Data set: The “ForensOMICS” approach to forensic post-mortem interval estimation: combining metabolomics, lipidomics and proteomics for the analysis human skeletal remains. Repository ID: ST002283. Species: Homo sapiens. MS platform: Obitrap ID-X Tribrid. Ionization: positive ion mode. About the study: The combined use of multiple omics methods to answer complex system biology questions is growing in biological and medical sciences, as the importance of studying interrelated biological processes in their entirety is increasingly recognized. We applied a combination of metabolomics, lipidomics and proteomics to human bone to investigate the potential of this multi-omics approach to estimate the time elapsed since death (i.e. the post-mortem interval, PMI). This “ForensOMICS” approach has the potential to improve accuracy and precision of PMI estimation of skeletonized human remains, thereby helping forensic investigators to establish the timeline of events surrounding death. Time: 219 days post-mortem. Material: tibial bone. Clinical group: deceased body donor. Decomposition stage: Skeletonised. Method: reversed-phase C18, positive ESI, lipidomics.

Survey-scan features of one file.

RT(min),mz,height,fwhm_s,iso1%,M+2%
5.39,534.7206,1.9e5,6,-,-
5.39,384.2960,1.8e5,6,-,-
5.39,558.4473,1.8e5,14,-,-
5.39,729.5909,1.8e5,10,-,-
5.39,514.8776,1.8e5,6,-,-
5.39,450.3789,1.8e5,5,-,-
5.39,946.6527,1.8e5,12,-,-
5.39,740.5369,1.7e5,5,-,-
5.42,698.5675,2.4e5,8,48,-
5.47,705.5532,7.2e5,7,43,13
5.47,604.5041,6.3e5,7,35,-
5.47,562.4822,3.4e5,7,39,-
5.47,730.5342,2.7e5,12,45,-
5.47,1095.7092,1.9e5,7,61,-
5.52,641.7773,2.0e5,8,-,-
5.53,818.6710,7.4e5,2,43,-
5.53,878.6386,6.9e5,2,-,-
5.53,915.7385,6.4e5,2,76,-
5.53,689.5232,5.9e5,2,-,-
5.53,880.6123,5.7e5,3,-,-
5.53,822.5721,4.8e5,7,-,-
5.53,761.5457,4.4e5,6,-,-
5.53,423.3875,4.2e5,3,-,-
5.53,922.6656,4.1e5,8,-,-
5.53,541.4137,3.9e5,5,-,-
5.53,1140.8171,3.7e5,6,-,-
5.53,910.1233,3.4e5,3,-,-
5.53,612.5034,3.2e5,5,-,-
5.53,569.0684,3.0e5,6,-,-
5.53,674.5010,2.4e5,8,-,-
5.53,414.4304,2.4e5,6,-,-
5.53,718.0238,2.2e5,15,-,-
5.53,627.7697,1.8e5,5,-,-
5.53,543.3966,1.8e5,5,-,-
5.53,542.4248,1.8e5,9,-,-
5.53,932.1366,1.6e5,5,-,-
5.56,790.6399,2.8e5,6,-,-
5.56,642.5481,2.8e5,7,-,-
5.56,378.3213,2.3e5,3,-,-
5.56,391.3422,2.1e5,11,-,-
